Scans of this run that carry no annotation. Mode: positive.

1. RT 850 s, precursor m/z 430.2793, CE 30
80.0781(87) 88.1122(92) 236.2801(87) 337.8057(100) 340.9871(92) 410.0133(98)

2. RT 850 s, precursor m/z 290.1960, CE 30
73.7107(54) 96.2941(44) 169.0859(100)

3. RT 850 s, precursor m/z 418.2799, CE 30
68.0393(78) 88.1122(100) 135.1194(73) 183.9213(80)

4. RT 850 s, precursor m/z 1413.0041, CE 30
164.8631(100) 268.7857(79) 346.4394(83) 855.9613(94)

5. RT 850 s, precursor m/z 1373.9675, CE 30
277.7422(6) 374.0581(6) 439.2046(7) 440.2128(8) 495.2665(47) 496.2705(71) 497.2703(38) 551.3293(56) 552.3304(99) 553.3361(62) 554.3400(13) 607.3924(48) 608.3968(100) 609.3968(66) 610.4016(21) 663.4525(32) 664.4559(83) 665.4592(78) 666.4623(23)

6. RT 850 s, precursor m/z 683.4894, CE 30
360.3351(6) 440.2062(10) 441.2088(13) 442.2096(13) 496.2704(35) 497.2721(100) 498.2767(61) 552.3325(16) 553.3335(73) 554.3361(86) 609.3978(47) 610.3995(85) 665.4624(11) 666.4645(40)

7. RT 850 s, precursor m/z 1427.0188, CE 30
293.8110(93) 381.8353(94) 581.8317(93) 717.6985(89) 1146.5140(100)

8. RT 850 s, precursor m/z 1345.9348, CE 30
439.2038(9) 440.2079(10) 441.2116(5) 495.2655(57) 496.2691(78) 497.2726(43) 498.2743(7) 551.3281(58) 552.3317(100) 553.3345(66) 554.3352(16) 607.3909(49) 608.3943(99) 609.3975(73) 610.4005(22) 663.4532(30) 664.4569(71) 665.4607(60) 666.4639(20)

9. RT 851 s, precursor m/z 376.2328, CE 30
87.7363(92) 92.3471(100) 94.2361(91) 101.3463(94) 162.2943(90) 198.3958(93) 254.0099(100)

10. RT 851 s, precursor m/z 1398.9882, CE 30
173.0195(96) 292.8554(100)

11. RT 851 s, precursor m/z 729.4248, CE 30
84.9622(16) 91.9041(11) 148.8425(15) 303.1851(15) 427.2508(100) 624.5664(12)

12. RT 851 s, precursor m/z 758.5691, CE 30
155.0099(7) 184.0520(3) 184.0732(100)

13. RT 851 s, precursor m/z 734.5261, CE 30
89.8928(53) 184.0729(55) 420.7523(52) 439.2126(51) 535.8252(46) 605.5596(100)

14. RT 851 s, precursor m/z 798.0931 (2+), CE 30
184.0732(100) 607.4056(9) 614.5448(75) 615.5511(26) 738.5408(70) 739.5498(29) 835.9410(10)

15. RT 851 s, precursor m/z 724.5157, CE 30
267.7483(35) 347.6513(41) 476.2289(36) 478.1516(39) 480.7015(35) 495.2654(53) 496.2687(63) 497.2784(63) 551.3248(41) 552.3318(79) 553.3342(100) 608.3907(52) 609.4014(79) 665.4648(63) 682.1718(37)

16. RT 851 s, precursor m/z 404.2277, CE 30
127.9541(91) 199.5517(100)

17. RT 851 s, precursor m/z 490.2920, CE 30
72.0443(100) 91.3202(11) 129.0787(11) 359.2866(11)

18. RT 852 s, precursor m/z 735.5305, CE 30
205.8587(75) 228.0072(50) 241.2045(47) 305.8532(52) 313.6803(48) 376.9633(67) 495.2614(77) 548.4515(56) 551.3362(100) 607.3937(64)

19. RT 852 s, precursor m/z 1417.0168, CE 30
173.1608(43) 502.6699(39) 611.5367(60) 612.5464(100) 613.5500(64) 1236.9886(56)

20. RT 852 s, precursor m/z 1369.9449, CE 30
439.2055(7) 495.2661(64) 496.2704(4) 551.3287(94) 552.3301(8) 607.3912(100) 608.3932(11) 663.4537(91) 664.4543(9)

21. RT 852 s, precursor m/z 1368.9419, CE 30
153.0842(5) 175.8887(5) 495.2663(78) 527.1945(6) 551.3289(100) 551.4311(8) 565.5177(6) 607.3910(89) 607.5100(6) 608.3981(14) 663.4518(65) 1176.8035(8)

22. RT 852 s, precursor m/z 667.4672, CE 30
440.2057(6) 441.2098(20) 442.2118(24) 443.2162(13) 496.2676(12) 497.2721(48) 498.2750(100) 499.2783(64) 552.3355(3) 553.3345(12) 554.3381(47) 555.3409(49) 610.4033(13) 611.4023(30) 667.4686(6)

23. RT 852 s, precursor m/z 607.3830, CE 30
383.1405(9) 439.2029(38) 495.2652(100) 496.2687(4) 551.3280(28) 607.3906(4)

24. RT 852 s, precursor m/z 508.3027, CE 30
72.0444(73) 121.8640(18) 315.7535(17) 339.2891(100)

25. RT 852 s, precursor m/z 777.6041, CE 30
86.0961(3) 116.1431(4) 184.0732(100) 185.0765(21) 186.0781(6)

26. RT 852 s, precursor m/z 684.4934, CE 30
77.8810(25) 363.2879(55) 497.2721(70) 498.2747(100) 499.2821(52) 554.3355(87) 555.3370(62) 610.3967(48) 611.4040(96) 667.4548(44)

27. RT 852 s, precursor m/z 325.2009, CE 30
63.6527(87) 68.5839(100) 76.2768(85) 214.0752(94)

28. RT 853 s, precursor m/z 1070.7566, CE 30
144.9873(83) 261.1184(90) 607.3838(100) 663.4450(98)

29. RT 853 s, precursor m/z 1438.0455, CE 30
184.0737(100) 263.4645(22) 718.8024(23) 912.2093(29)

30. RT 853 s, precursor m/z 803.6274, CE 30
141.1027(4) 141.1397(6) 184.0731(100) 185.0772(34) 186.0775(20) 224.9018(4) 421.7327(4) 440.2525(3) 591.0689(4)

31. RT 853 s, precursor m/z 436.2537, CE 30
57.0691(71) 327.2291(100) 346.4093(83) 410.2056(77)

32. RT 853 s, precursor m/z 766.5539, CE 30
102.1276(100) 103.1309(24)

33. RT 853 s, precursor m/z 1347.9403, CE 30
685.4351(100) 686.4384(13)

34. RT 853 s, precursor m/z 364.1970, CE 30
75.0680(87) 97.6875(87) 101.0302(86) 136.3031(100) 137.4090(88)

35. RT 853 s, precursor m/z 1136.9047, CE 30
140.9947(91) 276.5719(99) 382.3549(100) 473.1731(86)

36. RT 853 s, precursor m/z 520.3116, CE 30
55.2062(77) 61.5485(100)

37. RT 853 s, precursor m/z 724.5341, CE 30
233.9620(29) 331.7021(36) 443.1956(36) 457.3683(35) 495.2647(45) 496.2706(85) 497.2697(89) 551.3340(45) 552.3323(78) 553.3385(100) 607.3936(38) 608.3929(55) 609.3990(76) 665.4532(48)

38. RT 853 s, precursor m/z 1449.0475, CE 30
184.0731(100) 185.0765(6) 786.5984(4) 787.6024(5)

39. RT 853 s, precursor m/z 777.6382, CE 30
86.0963(3) 116.1430(5) 184.0731(100) 185.0766(21) 186.0776(9)

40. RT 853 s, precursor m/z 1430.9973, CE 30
203.1798(10) 222.1466(9) 252.0659(9) 301.6778(9) 322.7291(9) 341.3065(57) 342.3097(23) 627.5337(100) 628.5386(88) 815.2990(10)

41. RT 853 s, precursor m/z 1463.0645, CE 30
184.0735(100) 292.3157(12) 570.7980(11) 1139.9775(11) 1264.9840(14)

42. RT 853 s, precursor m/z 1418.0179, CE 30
612.5402(81) 613.5462(100) 688.7349(73) 811.0021(62) 928.7112(62)

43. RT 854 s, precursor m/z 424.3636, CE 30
169.7575(100)

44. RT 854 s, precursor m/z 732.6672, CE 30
133.0868(58) 184.0738(51) 531.5797(54) 577.5150(86) 591.5365(100)

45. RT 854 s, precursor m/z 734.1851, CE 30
84.0805(74) 180.2090(79) 184.0730(100) 235.1882(82) 406.8772(90) 508.4821(77) 572.3597(71)

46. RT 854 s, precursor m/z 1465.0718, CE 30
184.0735(100) 426.7847(33) 435.3037(33) 616.4493(36) 748.9952(37) 1209.9368(41)

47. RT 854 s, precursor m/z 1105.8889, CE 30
118.0932(88) 133.1002(85) 178.0896(94) 203.2189(77) 225.0451(79) 227.7556(75) 294.8446(83) 311.7266(87) 317.1970(79) 322.2896(78) 338.3845(76) 408.0216(76) 520.9012(79) 540.8318(89) 545.2829(75) 560.1504(75) 568.3151(82) 584.1736(85) 602.2863(83) 618.6447(96) 630.6832(89) 683.2625(74) 690.4772(100) 751.5413(79) 786.4411(78) 798.9432(79) 895.6147(78) 990.3802(75)

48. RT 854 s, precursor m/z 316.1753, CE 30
52.8233(93) 61.5936(99) 99.3351(89) 132.1514(100) 139.1738(88) 218.2252(92)

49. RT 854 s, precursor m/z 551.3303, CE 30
327.0777(5) 383.1404(26) 439.2030(63) 440.2065(4) 495.2653(100) 496.2690(7) 551.3278(8)

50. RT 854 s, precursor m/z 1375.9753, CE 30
292.8646(68) 481.8925(57) 496.2638(84) 552.3369(60) 553.3316(100) 604.0485(66) 608.3979(79) 609.4060(92) 610.3987(70) 613.0015(67) 665.4590(69)

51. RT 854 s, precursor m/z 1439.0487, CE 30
165.7237(19) 167.9397(16) 184.0732(100) 213.7169(21) 268.7298(19)

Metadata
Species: Caenorhabditis elegans
Instrument: Thermo Orbitrap ID-X Tribrid
Sample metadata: medium: NGM plates with OP50, 51 mM NaCl; genotype: osm-8(dr170) mutant; material: whole worms (day 1 adults); time: day 1 adult; method: positive mode lipidomics, C18; sample source: C.Elegans tissue
Title: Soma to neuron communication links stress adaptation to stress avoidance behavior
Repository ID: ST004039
